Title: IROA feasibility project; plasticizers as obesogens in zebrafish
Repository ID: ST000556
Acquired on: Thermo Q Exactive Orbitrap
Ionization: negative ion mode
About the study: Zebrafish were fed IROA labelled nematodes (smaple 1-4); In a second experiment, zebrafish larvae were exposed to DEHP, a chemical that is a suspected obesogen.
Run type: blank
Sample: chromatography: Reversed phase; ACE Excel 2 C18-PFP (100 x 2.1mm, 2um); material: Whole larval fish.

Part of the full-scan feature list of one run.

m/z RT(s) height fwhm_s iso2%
120.032 3 2.4e5 1 -
163.908 4 1.9e5 1 -
160.842 4 4.9e5 2 -
162.839 4 4.3e5 3 -
132.868 4 3.1e5 1 -
134.865 4 2.9e5 1 -
170.871 4 7.0e5 1 -
258.916 4 4.9e5 1 5
126.881 4 4.6e5 1 -
172.867 4 4.4e5 1 -
128.878 4 3.0e5 1 -
326.902 4 1.9e5 1 -
190.928 4 7.9e6 1 1
146.939 4 6.6e6 1 1
336.859 4 1.7e6 1 8
308.863 4 1.3e6 1 8
180.900 4 1.1e6 1 31
102.948 4 1.0e6 1 5
326.829 4 6.1e5 1 27
187.929 4 5.4e5 1 -
136.910 4 5.4e5 1 -
188.933 4 4.9e5 1 -
320.887 4 4.8e5 1 -
144.943 4 4.1e5 1 -
240.910 4 3.9e5 1 -
143.939 4 3.8e5 1 -
180.974 4 3.7e5 1 -
408.787 4 2.7e5 1 -
154.974 4 2.4e5 1 -
334.863 4 2.3e5 1 -
96.969 4 2.2e5 33 -
262.858 4 1.9e5 1 -
138.907 4 1.8e5 1 -
189.931 4 1.8e5 1 -
298.835 4 1.7e5 1 -
196.894 4 1.6e5 1 -
306.867 4 1.6e5 1 -
84.009 5 1.8e5 5 -
88.003 5 7.5e5 4 -
83.024 5 5.2e5 2 -
188.913 5 4.0e5 1 -
232.902 5 3.7e5 1 2
322.898 5 2.0e5 1 -
100.004 10 5.1e5 32 -
72.992 10 3.3e5 32 -
85.004 12 4.2e5 34 -
88.983 22 1.8e5 15 -
89.991 30 5.2e5 33 -
88.987 32 2.3e7 33 -
116.983 32 1.8e6 32 -
118.998 32 2.7e5 32 -
220.939 33 2.3e5 32 -
91.003 34 1.8e6 36 -
170.834 35 3.5e5 3 71
202.941 35 5.9e5 4 2
176.962 35 2.0e5 4 -
168.836 36 2.5e5 3 -
240.896 36 2.0e5 2 54
306.926 36 8.7e5 3 3
178.978 36 6.8e5 5 -
158.979 36 3.0e5 3 14
206.972 36 1.6e5 5 -
174.956 36 2.7e6 3 1
218.946 36 4.6e5 3 -
146.961 36 3.7e5 3 -
172.940 36 2.7e5 3 -
304.914 36 2.6e5 2 -
154.933 36 1.6e5 3 -
262.935 36 3.9e5 3 -
330.822 37 2.4e5 1 -
299.859 37 3.1e5 1 -
274.352 37 2.7e5 1 -
240.928 37 2.3e5 2 -
418.904 37 1.6e5 3 -
242.943 37 5.5e5 1 1
259.877 37 4.6e5 1 -
228.959 37 2.4e5 2 -
308.915 37 1.6e5 1 -
200.965 37 3.0e6 2 2
110.970 37 1.3e6 2 -
378.919 37 3.1e5 2 12
84.990 37 3.0e5 2 -
310.930 37 2.9e5 1 -
156.975 37 1.8e6 2 -
312.942 37 7.9e5 1 -
424.920 37 6.1e5 2 6
446.903 37 3.7e5 2 -
224.963 37 2.9e5 2 -
358.921 37 2.4e5 2 7
514.896 37 1.9e5 2 -
246.944 38 1.1e6 2 -
314.933 38 1.1e6 2 -
648.877 38 4.0e5 1 27
290.935 38 3.8e5 2 -
536.897 38 3.3e5 1 -
334.923 38 2.8e5 2 -
380.904 38 2.5e5 2 -
516.878 38 1.9e5 2 -
268.953 38 1.7e5 2 -
725.373 38 2.3e5 1 -
584.867 38 1.8e5 2 -
926.814 38 1.7e5 1 -
450.907 39 4.5e5 2 -
382.921 39 4.1e5 2 -
518.896 39 4.1e5 2 -
586.880 39 4.0e5 2 -
654.866 39 3.9e5 2 -
722.859 39 3.5e5 2 -
96.960 39 3.3e5 1 -
962.835 39 2.7e5 1 -
254.916 39 2.4e5 1 -
448.893 39 2.2e5 2 -
652.852 39 1.9e5 2 -
164.947 39 1.8e5 1 -
316.947 39 9.7e6 2 2
384.936 39 6.3e6 2 3
452.921 39 6.0e6 2 3
520.909 39 4.7e6 2 4
588.894 39 3.8e6 2 4
656.882 39 2.7e6 1 4
724.872 39 2.6e6 1 3
792.856 39 2.1e6 1 4
860.843 39 1.5e6 1 -
758.870 39 9.6e5 1 -
928.837 39 9.5e5 1 -
826.849 39 8.6e5 1 -
690.882 39 5.9e5 1 -
894.842 39 5.9e5 1 -
790.848 39 3.1e5 2 -
759.366 39 2.9e5 1 -
858.834 39 2.9e5 2 -
793.364 39 2.8e5 1 -
827.357 39 2.5e5 1 -
996.820 39 2.4e5 1 -
861.347 39 2.4e5 1 -
927.831 39 2.0e5 1 -
757.861 39 1.8e5 2 -
825.847 39 1.8e5 1 -
929.333 39 1.7e5 1 -
186.929 39 1.6e5 1 -
322.903 39 1.6e5 1 -
112.985 39 2.6e7 2 1
248.960 39 1.2e7 2 2
180.973 39 5.4e6 2 1
788.838 39 1.7e5 2 -
510.879 39 1.5e6 1 -
578.870 39 1.3e6 1 -
646.858 39 1.1e6 1 -
580.865 39 5.2e5 1 -
512.878 39 5.1e5 1 -
238.931 39 4.5e6 1 32
306.918 39 4.2e6 1 33
374.907 39 2.3e6 1 -
442.892 39 1.8e6 1 -
432.864 39 1.1e6 1 -
500.855 39 9.6e5 1 -
568.839 39 8.2e5 1 -
376.904 39 7.3e5 1 -
434.861 39 7.2e5 1 -
502.849 39 7.1e5 1 -
444.892 39 6.2e5 1 -
236.916 39 2.0e5 1 -
296.889 40 3.5e6 1 68
170.944 40 1.8e6 1 -
364.879 40 1.5e6 1 -
366.873 40 1.0e6 1 -
422.836 40 7.9e5 1 -
424.833 40 7.9e5 1 -
492.819 40 7.2e5 1 -
490.823 40 6.8e5 1 -
550.778 40 6.2e5 1 -
172.941 40 6.0e5 1 -
618.768 40 5.5e5 1 -
608.738 40 5.4e5 1 -
558.811 40 5.1e5 1 -
146.946 40 4.3e5 1 -
300.884 40 3.5e5 1 -
610.736 40 3.3e5 1 -
284.846 40 2.1e5 1 -
102.956 40 1.2e7 2 37
228.902 40 3.3e6 1 -
230.900 40 2.0e6 1 -
354.848 40 1.3e6 1 -
356.846 40 1.3e6 1 -
414.803 40 7.4e5 1 -
482.791 40 7.0e5 1 -
540.752 40 6.9e5 1 -
412.807 40 6.6e5 1 -
598.707 40 6.0e5 1 -
480.795 40 5.8e5 1 -
474.762 40 5.6e5 1 -
600.706 40 4.9e5 1 -
416.801 40 4.2e5 1 -
542.750 40 4.2e5 1 -
656.667 40 4.0e5 1 -
658.666 40 3.8e5 1 -
666.700 40 3.8e5 1 -
484.789 40 3.6e5 1 -
358.843 40 3.6e5 1 -
538.755 40 3.4e5 1 -
